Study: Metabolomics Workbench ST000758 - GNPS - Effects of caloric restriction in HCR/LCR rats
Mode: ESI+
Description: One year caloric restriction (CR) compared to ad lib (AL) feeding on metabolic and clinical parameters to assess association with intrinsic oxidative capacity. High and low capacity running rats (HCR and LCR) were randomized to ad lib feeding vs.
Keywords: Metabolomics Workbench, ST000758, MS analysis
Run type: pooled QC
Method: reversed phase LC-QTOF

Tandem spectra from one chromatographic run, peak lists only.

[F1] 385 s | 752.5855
{"mass_to_charge": [147.118,161.132,313.175,331.191,349.201,367.210,367.336,369.351,370.354,383.328,579.533,580.538,591.493,699.534,717.542,734.563,735.554,752.578],
 "height": [277,276,268,885,1062,525,2651,9999,413,1084,806,4030,276,1186,2656,266,1744,9540]}

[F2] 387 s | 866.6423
{"mass_to_charge": [184.073,806.563,808.584,848.654,866.645],
 "height": [1149,157,9999,885,5361]}

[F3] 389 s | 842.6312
{"mass_to_charge": [184.074,783.492,784.585,824.646,842.636],
 "height": [1162,103,9999,146,2430]}

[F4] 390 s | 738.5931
{"mass_to_charge": [159.119,161.133,184.074,301.216,317.212,353.224,367.336,369.350,370.355,371.359,383.324,385.350,679.547,685.551,703.556,720.565,721.565,738.597],
 "height": [194,191,254,442,224,270,9999,2488,1742,535,210,665,258,1274,328,2737,710,8251]}

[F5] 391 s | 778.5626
{"mass_to_charge": [184.074,339.196,357.206,369.350,375.213,579.534,617.515,683.500,707.528,720.565,725.552,731.605,743.564,743.629,760.568,761.550,761.592,778.574],
 "height": [440,118,319,3042,93,3547,95,268,97,164,733,718,660,86,137,180,306,9999]}

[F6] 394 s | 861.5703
{"mass_to_charge": [184.074,217.160,219.174,362.174,363.181,524.276,525.288,552.348,564.340,581.351,632.335,686.382,742.443,743.445,774.590,782.505,798.500,799.512],
 "height": [2983,912,7745,930,839,821,803,877,1838,1016,1139,1050,1028,2453,1441,1032,1298,9999]}

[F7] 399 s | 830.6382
{"mass_to_charge": [184.074,219.174,369.351,623.501,647.500,757.492,771.490,772.582,795.602,795.641,812.631,813.558],
 "height": [1333,298,303,110,207,200,223,9999,267,124,112,521]}

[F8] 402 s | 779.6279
{"mass_to_charge": [184.074,369.352,370.356,478.328,504.342,505.348,577.518,596.541,638.435,651.440,666.285,720.530,744.538,744.574,760.587,761.587,762.595,769.594],
 "height": [2132,3787,3422,8258,9999,1265,3267,1207,972,3259,1006,2302,1010,1888,4073,2528,3835,858]}

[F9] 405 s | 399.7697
{"mass_to_charge": [86.098,124.999,125.012,163.015,199.073,295.194,313.207,313.222,321.210,321.247,339.220,339.248,381.273,381.307,381.320,399.769],
 "height": [268,121,161,1105,407,2673,511,128,9999,258,2278,399,282,423,282,1926]}

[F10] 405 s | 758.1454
{"mass_to_charge": [125.000,184.073,185.077,335.223,369.352,370.355,371.359,686.561,704.571],
 "height": [166,9999,165,175,1304,1804,334,176,327]}

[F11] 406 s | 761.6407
{"mass_to_charge": [86.098,125.000,184.074,184.962,185.076,496.339,497.343,505.348,578.522,759.145],
 "height": [295,686,9999,213,4392,228,273,149,183,1744]}

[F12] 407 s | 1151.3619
{"mass_to_charge": [184.072,369.359,599.491,670.363,723.499,748.571,758.561,760.583,761.590,762.601,772.575,782.567,783.562,784.630,786.597,787.606,1147.276,1151.365],
 "height": [896,209,222,235,469,218,270,9999,3691,657,202,5810,721,468,1853,866,148,5888]}

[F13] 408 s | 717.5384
{"mass_to_charge": [124.998,149.136,161.127,175.146,184.074,243.219,257.223,287.280,313.172,331.190,349.198,367.330,369.354,383.333,571.498,699.525,699.571,715.236],
 "height": [320,307,327,349,9999,290,275,339,480,762,721,321,6278,1479,273,1069,1679,688]}

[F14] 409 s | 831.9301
{"mass_to_charge": [184.073,185.077,369.353,649.515,773.514,773.580,810.599,811.604,812.609],
 "height": [4365,335,114,439,406,169,9569,9999,2153]}

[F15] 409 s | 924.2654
{"mass_to_charge": [219.180,281.049,297.082,341.020,355.070,371.100,415.033,429.089,445.120,503.102,519.134,810.591,834.586,836.604,889.226,889.249,906.641,924.273],
 "height": [164,574,242,533,2333,2477,371,1680,1031,142,451,135,286,195,1180,472,238,9999]}

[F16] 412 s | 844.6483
{"mass_to_charge": [184.073,786.601,844.654],
 "height": [1127,9999,2145]}

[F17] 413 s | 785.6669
{"mass_to_charge": [125.001,184.073,185.075,186.076,369.351,370.353,384.362,732.555,750.534,750.561,783.049],
 "height": [270,9999,656,175,1062,1520,156,297,150,310,391]}

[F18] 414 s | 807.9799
{"mass_to_charge": [184.074,185.076,786.599,787.603,788.607],
 "height": [3969,478,9569,9999,2588]}

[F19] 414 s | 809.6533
{"mass_to_charge": [125.000,184.074,604.538,625.513,626.519,649.515,749.510,750.508,773.514,786.600,787.608,788.602,789.604,791.637,807.019,809.647],
 "height": [60,3630,104,86,310,66,94,522,58,452,171,150,107,180,57,9999]}

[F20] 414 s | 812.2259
{"mass_to_charge": [86.098,125.000,184.074,185.076,186.077,525.372,808.999,809.996],
 "height": [214,426,9999,2347,524,120,187,268]}

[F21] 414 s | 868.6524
{"mass_to_charge": [184.073,810.601,868.645],
 "height": [1085,9999,2444]}

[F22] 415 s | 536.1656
{"mass_to_charge": [73.049,147.066,149.045,207.032,221.084,223.064,265.021,281.052,297.083,299.063,326.966,341.018,344.976,359.028,415.038,503.107,519.142,536.167],
 "height": [214,1033,738,246,726,368,321,9999,199,1800,1645,1376,187,226,3178,4321,3217,9608]}

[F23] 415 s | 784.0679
{"mass_to_charge": [86.097,124.997,184.073,185.077,369.351,398.382,749.512,749.536,760.567,760.592,761.593,761.627,762.596,763.589,764.607,765.628,780.552,784.058],
 "height": [303,221,9999,958,1245,315,370,431,497,186,857,249,435,218,654,498,472,693]}

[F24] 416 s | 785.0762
{"mass_to_charge": [125.001,161.132,184.073,185.072,369.352,370.344,383.370,397.397,469.365,502.331,749.531,749.561,759.605,767.577,782.079,782.124,785.066],
 "height": [410,304,9999,1091,2203,419,548,372,202,279,170,341,257,258,348,261,349]}

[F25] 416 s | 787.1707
{"mass_to_charge": [86.098,125.000,166.063,184.073,185.076,524.370,784.070,785.072],
 "height": [329,705,104,9999,1540,231,421,553]}

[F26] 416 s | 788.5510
{"mass_to_charge": [86.098,125.000,184.073,185.076,186.078,525.375,526.378,786.076],
 "height": [212,481,9999,5465,2631,230,199,1678]}

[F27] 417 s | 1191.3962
{"mass_to_charge": [184.073,786.600,787.601,788.603,808.584,809.586,810.599,811.604,1191.388],
 "height": [606,9999,1857,196,556,481,5478,684,809]}

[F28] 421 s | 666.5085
{"mass_to_charge": [135.117,147.116,161.136,163.147,219.210,243.207,257.226,281.140,287.263,369.272,369.350,547.456,547.474,631.482,648.601,649.467,649.492,666.511],
 "height": [223,460,448,152,177,379,212,744,150,170,9999,186,238,300,169,703,354,4057]}

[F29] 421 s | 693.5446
{"mass_to_charge": [369.341,369.356,370.358,383.330,600.242,675.537,676.497,693.541],
 "height": [196,164,462,9999,120,370,127,3281]}

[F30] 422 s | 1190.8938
{"mass_to_charge": [184.073,774.602,775.603,786.599,787.603,788.599,800.597,808.580,809.587,809.648,810.596,811.596,812.609,813.623,822.594,836.610,837.607,1190.878],
 "height": [997,1997,1017,9999,4238,797,386,3735,2461,338,1968,715,1236,584,341,560,420,9926]}
